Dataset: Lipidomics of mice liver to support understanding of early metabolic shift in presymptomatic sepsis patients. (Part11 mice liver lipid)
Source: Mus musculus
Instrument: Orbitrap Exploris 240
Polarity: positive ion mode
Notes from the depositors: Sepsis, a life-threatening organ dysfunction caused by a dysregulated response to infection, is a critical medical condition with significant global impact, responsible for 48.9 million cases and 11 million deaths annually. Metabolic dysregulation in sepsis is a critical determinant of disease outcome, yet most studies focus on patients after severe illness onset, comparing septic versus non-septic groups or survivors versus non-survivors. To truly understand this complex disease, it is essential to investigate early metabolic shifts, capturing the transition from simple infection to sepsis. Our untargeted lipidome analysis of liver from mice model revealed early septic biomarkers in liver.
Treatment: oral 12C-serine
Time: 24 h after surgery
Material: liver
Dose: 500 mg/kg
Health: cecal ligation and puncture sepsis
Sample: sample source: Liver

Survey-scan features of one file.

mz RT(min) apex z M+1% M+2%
517.162 2.15 1.6e5 - - -
854.555 2.15 1.4e5 1 72 -
700.457 2.15 1.4e5 1 47 -
749.506 2.15 1.4e5 - - -
783.460 2.15 1.3e5 - - -
433.210 2.15 1.2e5 - - -
408.368 2.15 1.2e5 - - -
674.441 2.15 1.2e5 - - -
852.539 2.15 1.1e5 - - -
331.284 2.16 1.0e6 1 18 -
685.520 2.16 1.0e6 1 33 8
713.511 2.16 8.7e5 1 40 10
683.543 2.16 8.5e5 1 47 -
735.485 2.16 7.1e5 1 42 40
690.472 2.16 7.0e5 1 40 11
797.476 2.16 6.6e5 1 59 15
399.259 2.16 4.5e5 1 31 9
401.248 2.16 4.4e5 1 26 -
369.240 2.16 4.1e5 1 34 101
712.590 2.16 4.0e5 - - -
515.396 2.16 3.7e5 2 57 -
729.537 2.16 3.6e5 1 47 34
714.473 2.16 3.3e5 1 44 28
769.472 2.16 3.2e5 1 43 -
791.453 2.16 3.1e5 1 54 36
567.176 2.16 3.0e5 1 30 -
815.477 2.16 2.7e5 1 49 -
875.471 2.16 2.7e5 1 38 -
762.504 2.16 2.7e5 1 42 -
819.457 2.16 2.3e5 1 47 -
515.162 2.16 2.0e5 - - -
729.486 2.16 1.9e5 1 29 -
712.515 2.16 1.8e5 - - -
651.537 2.16 1.7e5 1 67 -
704.585 2.16 1.7e5 1 46 -
798.427 2.16 1.7e5 1 69 -
865.443 2.16 1.5e5 1 34 42
801.433 2.16 1.5e5 - - -
654.332 2.16 1.4e5 1 35 -
629.147 2.16 1.2e5 - - -
856.569 2.16 1.2e5 - - -
568.342 2.16 1.2e5 - - -
717.547 2.16 1.2e5 - - -
483.226 2.17 1.0e6 1 23 -
437.219 2.17 2.5e5 1 28 -
236.168 2.17 2.4e5 - - -
726.471 2.17 2.0e5 1 52 -
669.548 2.17 1.9e5 1 39 -
505.206 2.17 1.3e5 - - -
813.500 2.17 1.2e5 - - -
706.507 2.18 4.7e5 - - -
545.195 2.18 2.5e5 - - -
473.196 2.18 2.3e5 - - -
538.387 2.18 2.1e5 1 38 -
354.299 2.18 1.4e5 - - -
475.193 2.18 1.2e5 - - -
728.622 2.19 6.2e5 - - -
713.611 2.19 5.8e5 - - -
727.599 2.19 1.4e5 - - -
467.199 2.20 1.7e5 - - -
431.384 2.21 1.9e5 - - -
228.196 2.21 1.3e5 - - -
371.101 2.22 7.6e5 1 25 14
459.416 2.22 1.5e5 - - -
484.417 2.25 1.7e5 1 37 -
219.174 2.25 1.6e5 - - -
203.086 2.25 1.3e5 - - -
282.905 2.26 3.0e5 - - -
504.288 2.26 1.4e5 1 31 -
412.863 2.27 1.2e5 - - -
538.387 2.29 2.5e5 1 32 -
350.893 2.29 1.8e5 - - -
424.415 2.35 4.7e5 1 29 -
232.928 2.36 1.8e5 - - -
371.241 2.37 1.9e5 1 21 -
236.168 2.37 1.7e5 - - -
517.140 2.37 1.5e5 1 26 -
387.182 2.37 1.3e5 1 27 -
449.153 2.37 1.3e5 1 20 -
466.426 2.38 2.4e5 1 33 -
643.414 2.39 2.1e5 1 41 -
431.384 2.42 1.6e5 1 27 -
415.212 2.44 1.4e5 - - -
488.301 2.44 1.4e5 - - -
484.436 2.46 3.4e5 1 31 -
678.471 2.48 1.2e5 1 35 -
405.245 2.51 2.1e5 1 42 12
421.195 2.52 2.1e5 1 28 -
547.403 2.58 3.6e5 1 38 -
474.313 2.58 2.4e5 1 29 -
519.371 2.58 1.8e5 1 29 -
410.399 2.63 5.5e5 1 30 -
627.419 2.63 2.4e5 1 43 9
293.248 2.64 1.2e5 1 21 -
328.321 2.67 2.4e5 1 19 -
456.405 2.69 1.8e5 1 32 -
530.376 2.71 2.4e5 1 43 -
457.287 2.71 1.7e5 1 33 -
454.426 2.72 1.2e5 1 32 -
482.421 2.76 2.0e5 1 33 -
